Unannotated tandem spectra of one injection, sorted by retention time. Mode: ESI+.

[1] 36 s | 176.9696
s [>30%]: m/z 84.960; 119.048; 128.951; 141.000; 142.055; 149.008; 150.010; 153.956; 158.967; 167.020; 172.952; 172.990

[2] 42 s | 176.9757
s [>30%]: m/z 106.991; 149.013; 158.003; 172.951

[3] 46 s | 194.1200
s [>30%]: m/z 194.117
m [5-30%]: m/z 120.079; 125.963; 133.084; 135.043; 149.966; 150.969; 152.955; 158.971; 160.088; 169.982; 180.916; 186.034; 188.997

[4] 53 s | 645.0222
s [>30%]: m/z 316.780; 381.834; 391.277; 444.830; 549.041; 645.020
m [5-30%]: m/z 250.905; 342.865; 387.913; 552.868; 613.404; 641.518

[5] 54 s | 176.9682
s [>30%]: m/z 84.961; 114.983; 119.048; 128.949; 131.005; 135.923; 146.951; 148.008; 150.010; 156.961; 158.001; 158.933; 158.953; 159.948

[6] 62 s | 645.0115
s [>30%]: m/z 157.009; 283.890; 292.117; 317.871; 494.947; 544.949; 602.019; 613.870; 622.028; 634.086; 645.014

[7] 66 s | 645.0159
s [>30%]: m/z 225.057; 238.106; 245.957; 326.793; 343.991; 360.821; 424.397; 451.705; 500.744; 517.000; 517.314; 532.753; 536.863; 555.807; 601.943; 618.431; 631.622; 643.232

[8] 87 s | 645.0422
s [>30%]: m/z 336.819; 378.281; 382.862; 392.763; 476.877; 563.356; 581.551; 618.720; 626.783; 630.423

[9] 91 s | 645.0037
s [>30%]: m/z 310.783; 361.750; 379.856; 380.232; 460.722; 482.720; 483.820; 507.055; 555.435; 561.916; 564.050; 640.790; 645.007
m [5-30%]: m/z 555.237; 595.751

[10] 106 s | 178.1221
s [>30%]: m/z 119.049; 178.120
m [5-30%]: m/z 91.057; 114.972; 130.992; 162.974
w [<5%]: m/z 88.009; 116.984; 148.980

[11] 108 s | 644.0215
s [>30%]: m/z 152.057; 227.283; 234.938; 242.884; 383.408; 396.763; 484.287; 485.169; 492.064; 501.978; 555.879; 568.937; 583.828; 590.780; 602.024; 640.287; 641.004; 641.501

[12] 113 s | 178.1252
s [>30%]: m/z 119.048; 178.122
m [5-30%]: m/z 117.950; 162.087
w [<5%]: m/z 91.053; 132.009; 153.971; 159.004; 160.137; 168.984

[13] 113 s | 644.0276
s [>30%]: m/z 209.053; 429.805; 569.074; 641.001; 641.998
m [5-30%]: m/z 290.857; 376.857; 428.867; 449.165; 455.824; 485.015; 520.145; 532.678; 567.955; 594.998; 595.671; 638.880; 641.468

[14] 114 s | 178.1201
s [>30%]: m/z 178.123
m [5-30%]: m/z 92.055; 114.989; 117.067; 119.049; 120.054; 150.017
w [<5%]: m/z 135.947; 172.951

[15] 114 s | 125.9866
s [>30%]: m/z 84.959
m [5-30%]: m/z 102.946; 102.966; 118.930; 125.984

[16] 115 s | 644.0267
s [>30%]: m/z 125.029; 364.780; 373.726; 381.301; 407.958; 420.711; 422.925; 455.067; 467.892; 476.976; 531.426; 580.440; 599.346; 602.044; 616.864; 616.915; 637.967; 641.506

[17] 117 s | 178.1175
s [>30%]: m/z 91.052; 119.049; 166.984; 167.021
m [5-30%]: m/z 149.017; 150.017; 158.948

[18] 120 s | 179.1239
s [>30%]: m/z 119.048; 179.126
m [5-30%]: m/z 125.964; 132.002; 134.940; 154.030; 156.985; 160.976; 164.992

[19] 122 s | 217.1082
s [>30%]: m/z 217.106
m [5-30%]: m/z 176.985; 186.976; 193.969; 210.947
w [<5%]: m/z 144.080

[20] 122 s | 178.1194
s [>30%]: m/z 178.122
m [5-30%]: m/z 119.048; 128.952
w [<5%]: m/z 79.049; 84.962; 117.931; 118.084; 149.011; 152.020

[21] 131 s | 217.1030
s [>30%]: m/z 217.105
m [5-30%]: m/z 137.964; 173.964; 174.953; 175.068; 177.960; 182.985; 192.954; 192.969; 203.029; 210.965; 215.091
w [<5%]: m/z 158.993; 208.043

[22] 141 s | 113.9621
s [>30%]: m/z 113.962
m [5-30%]: m/z 82.983; 90.946; 100.940

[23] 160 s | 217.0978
s [>30%]: m/z 83.085; 132.964; 133.925; 136.928; 137.985; 152.055; 152.901; 157.094; 174.901; 175.196; 194.939; 194.983

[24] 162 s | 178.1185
s [>30%]: m/z 178.120
m [5-30%]: m/z 98.982; 119.048; 121.018; 131.083; 157.971; 163.936; 168.021; 168.975; 175.860
w [<5%]: m/z 126.026

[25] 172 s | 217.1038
s [>30%]: m/z 217.103
m [5-30%]: m/z 119.087; 129.065; 135.926; 169.014; 182.139; 213.001; 214.927

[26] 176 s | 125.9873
s [>30%]: m/z 84.957
m [5-30%]: m/z 97.075; 102.970; 112.942

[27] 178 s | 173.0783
s [>30%]: m/z 173.076
m [5-30%]: m/z 84.957; 87.038; 90.898; 97.990; 100.074; 116.966; 117.071; 118.066; 131.930; 131.948; 131.984; 133.933; 141.956; 149.939; 150.013; 151.012

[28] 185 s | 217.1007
s [>30%]: m/z 217.104
m [5-30%]: m/z 97.103; 116.998; 135.115; 158.097; 166.962; 177.002; 191.039; 203.110

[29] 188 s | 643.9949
s [>30%]: m/z 134.999; 233.189; 284.865; 318.877; 324.982; 342.744; 342.771; 357.763; 377.913; 379.827; 400.704; 423.143; 442.910; 521.744; 530.670; 566.753; 574.989; 607.048

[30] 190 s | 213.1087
s [>30%]: m/z 213.108
m [5-30%]: m/z 125.978; 131.924; 143.994; 147.940; 151.094; 158.052; 186.094; 189.999; 195.138; 199.061; 202.879

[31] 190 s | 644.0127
s [>30%]: m/z 644.006
m [5-30%]: m/z 132.097; 210.923; 311.829; 393.981; 413.357; 430.952; 440.664; 505.612; 522.948; 527.146; 559.077; 567.325; 573.935; 602.886; 624.444; 637.729; 641.005

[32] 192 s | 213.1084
s [>30%]: m/z 213.107
m [5-30%]: m/z 84.956; 99.042; 102.970; 121.101; 133.094; 137.006; 156.959; 157.084; 172.959; 195.122; 195.142; 208.897
w [<5%]: m/z 125.983; 153.122; 173.988

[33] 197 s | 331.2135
s [>30%]: m/z 99.984; 193.034; 200.955; 213.082; 227.206; 235.992; 264.866; 280.858; 284.896; 289.011; 296.892; 308.963; 329.200
m [5-30%]: m/z 207.143; 238.942; 271.091

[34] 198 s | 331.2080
s [>30%]: m/z 331.208
m [5-30%]: m/z 329.197
w [<5%]: m/z 95.084; 113.056; 123.116; 126.965; 135.113; 153.004; 177.030; 195.006; 199.968; 218.119; 227.194; 232.926; 237.022; 283.029; 292.157

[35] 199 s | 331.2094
s [>30%]: m/z 331.208
m [5-30%]: m/z 329.195
w [<5%]: m/z 83.081; 184.926; 189.050; 193.141; 207.926; 217.052; 221.118; 242.074; 247.099; 261.921; 263.096; 265.899; 270.940; 309.039; 319.913; 326.972

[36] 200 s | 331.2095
s [>30%]: m/z 331.209
m [5-30%]: m/z 329.194
w [<5%]: m/z 83.083; 160.960; 177.054; 201.907; 206.995; 220.903; 220.962; 227.057; 233.014; 273.863; 278.828; 282.885; 286.944; 289.907; 316.948; 329.160

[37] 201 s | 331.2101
s [>30%]: m/z 331.212
m [5-30%]: m/z 329.191
w [<5%]: m/z 107.049; 153.001; 165.164; 168.915; 176.937; 192.921; 224.129; 228.901; 260.106; 266.992; 270.233; 289.962; 303.359; 307.927; 309.039; 310.215

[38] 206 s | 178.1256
s [>30%]: m/z 119.050; 178.122
m [5-30%]: m/z 91.048; 112.945; 140.984; 149.011; 155.930; 156.063; 163.990; 172.947
w [<5%]: m/z 171.031

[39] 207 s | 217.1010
s [>30%]: m/z 217.104
m [5-30%]: m/z 147.021; 190.849

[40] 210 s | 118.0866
s [>30%]: m/z 118.084
m [5-30%]: m/z 117.068

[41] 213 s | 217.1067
s [>30%]: m/z 217.103
m [5-30%]: m/z 131.002; 151.944; 159.004; 184.961
w [<5%]: m/z 133.927; 177.013

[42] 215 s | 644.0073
s [>30%]: m/z 128.980; 143.047; 189.044; 191.000; 292.005; 314.973; 322.003; 369.001; 423.146; 427.051; 431.063; 455.976; 476.846; 535.773; 537.962; 562.082; 640.992; 642.391

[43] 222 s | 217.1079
s [>30%]: m/z 217.104
m [5-30%]: m/z 127.032; 133.927; 151.938; 176.930; 177.011; 177.932; 187.055; 194.997; 198.141

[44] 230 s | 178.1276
s [>30%]: m/z 114.970; 118.920; 119.043; 130.999; 150.980; 153.935; 172.948

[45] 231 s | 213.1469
s [>30%]: m/z 213.146
m [5-30%]: m/z 84.956; 107.070; 125.988; 129.936; 131.929; 137.962; 143.988; 144.043; 149.939; 172.957; 196.128
w [<5%]: m/z 211.004

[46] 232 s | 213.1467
s [>30%]: m/z 213.146
m [5-30%]: m/z 110.975; 173.957; 182.233
w [<5%]: m/z 90.899; 149.943; 193.857; 195.123; 201.990

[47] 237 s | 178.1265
s [>30%]: m/z 90.899; 91.057; 119.048; 120.048; 131.087; 140.948; 148.975; 149.017; 154.938

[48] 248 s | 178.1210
s [>30%]: m/z 178.122
m [5-30%]: m/z 119.047; 137.962; 158.960
w [<5%]: m/z 121.098; 149.013; 172.948

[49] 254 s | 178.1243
s [>30%]: m/z 178.122
m [5-30%]: m/z 91.056; 93.974; 101.094; 113.921; 119.046; 131.003; 132.944; 140.954; 140.995; 152.959

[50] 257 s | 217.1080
s [>30%]: m/z 217.107
m [5-30%]: m/z 97.105; 133.931; 151.937; 154.063; 174.954; 194.931; 195.027; 195.965; 211.012; 213.966
w [<5%]: m/z 160.030; 174.090

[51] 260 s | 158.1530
s [>30%]: m/z 158.152
m [5-30%]: m/z 74.931; 106.993; 114.968; 117.957; 129.069; 133.947; 142.990
w [<5%]: m/z 91.952

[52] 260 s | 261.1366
s [>30%]: m/z 109.099; 142.029; 149.063; 177.014; 199.172; 232.134; 244.881
m [5-30%]: m/z 144.093

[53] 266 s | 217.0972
s [>30%]: m/z 193.884; 193.971; 213.976

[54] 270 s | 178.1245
s [>30%]: m/z 119.048; 178.121
m [5-30%]: m/z 100.988; 154.932; 172.961
w [<5%]: m/z 130.999

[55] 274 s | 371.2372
s [>30%]: m/z 371.239
m [5-30%]: m/z 86.965; 111.042; 125.023; 133.090; 133.102; 269.045; 274.876; 293.110; 306.179; 311.234; 329.009; 329.189; 341.224; 347.008; 349.003; 350.725; 369.295

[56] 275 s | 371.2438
s [>30%]: m/z 371.240
m [5-30%]: m/z 137.134; 141.127; 166.172; 177.120; 285.953; 294.937; 319.179; 328.993; 332.930; 347.239; 348.241; 348.670; 360.227; 368.934
w [<5%]: m/z 137.000; 324.872

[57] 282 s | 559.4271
s [>30%]: m/z 291.212; 541.406; 542.420
m [5-30%]: m/z 87.040; 107.965; 117.093; 128.952; 157.123; 176.130; 182.927; 218.183; 300.860; 337.029; 393.871; 394.778; 476.943; 522.355; 537.296

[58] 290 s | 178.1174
s [>30%]: m/z 178.121
m [5-30%]: m/z 91.049; 119.050; 128.948; 159.006

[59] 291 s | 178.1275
s [>30%]: m/z 83.042; 103.048; 112.990; 119.051; 136.928; 172.948

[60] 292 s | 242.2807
s [>30%]: m/z 242.283
m [5-30%]: m/z 85.096; 188.056; 199.224; 233.111
w [<5%]: m/z 133.992

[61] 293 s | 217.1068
s [>30%]: m/z 127.107; 133.922; 144.960; 149.012; 151.939; 176.953; 185.027; 207.013

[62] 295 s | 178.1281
s [>30%]: m/z 91.054; 115.052; 118.071; 119.047
m [5-30%]: m/z 120.049; 140.947; 140.994; 153.941; 172.954

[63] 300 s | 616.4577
s [>30%]: m/z 175.135; 212.913; 227.927; 243.939; 245.935; 247.931; 265.943; 274.931; 287.947; 331.953; 349.261; 540.005; 616.457
m [5-30%]: m/z 117.086; 186.961; 254.917; 475.990; 599.440

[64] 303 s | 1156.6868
s [>30%]: m/z 538.319; 1156.687
m [5-30%]: m/z 152.947; 212.167; 214.083; 276.916; 353.181; 400.190; 415.259; 425.230; 443.269; 444.247; 489.268; 556.340; 601.355; 669.414; 945.537; 1153.956

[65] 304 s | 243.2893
s [>30%]: m/z 105.067; 113.129; 196.905; 207.132; 243.287

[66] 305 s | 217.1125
s [>30%]: m/z 83.082; 95.048; 95.082; 99.986; 136.929; 151.073; 151.935; 151.983; 175.075; 181.877

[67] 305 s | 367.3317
s [>30%]: m/z 367.334
m [5-30%]: m/z 123.082; 149.130; 175.138; 183.184; 185.197; 301.103; 328.043; 340.901; 349.317; 349.704; 350.327; 351.377; 359.163

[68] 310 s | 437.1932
s [>30%]: m/z 172.950; 196.897; 300.859; 303.159; 308.070; 316.796; 331.212; 376.927; 392.987; 397.194; 398.124

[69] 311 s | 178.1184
s [>30%]: m/z 178.122
m [5-30%]: m/z 103.005; 118.922; 119.050; 131.928; 135.927; 151.948; 151.983; 152.967
w [<5%]: m/z 149.053

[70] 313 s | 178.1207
s [>30%]: m/z 178.122
m [5-30%]: m/z 79.020; 91.025; 91.052; 119.050; 136.929; 149.009; 154.074; 158.962

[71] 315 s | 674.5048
s [>30%]: m/z 175.131; 674.513
m [5-30%]: m/z 117.089; 131.068; 195.045; 233.172; 273.171; 274.916; 290.890; 313.279; 343.059; 349.042; 396.165; 418.064; 556.301; 581.968; 657.483; 671.460

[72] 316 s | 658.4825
s [>30%]: m/z 117.091; 175.132
m [5-30%]: m/z 99.078; 176.135; 222.113; 231.159; 233.173; 291.217; 300.193; 346.942; 349.257; 407.297; 531.998; 545.723; 587.801; 589.766; 648.302; 656.501

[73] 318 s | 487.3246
s [>30%]: m/z 487.324
m [5-30%]: m/z 80.945; 195.003; 212.868; 238.852; 259.141; 273.010; 302.903; 393.003; 393.708; 407.012; 423.368; 442.207
w [<5%]: m/z 352.171

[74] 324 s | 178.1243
s [>30%]: m/z 178.121
m [5-30%]: m/z 91.051; 97.986; 119.050; 119.975; 135.924; 149.008

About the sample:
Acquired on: maXis
Study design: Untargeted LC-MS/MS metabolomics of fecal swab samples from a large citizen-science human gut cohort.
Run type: blank
Title: AmericanGut3K dataset
Keywords: Fecal
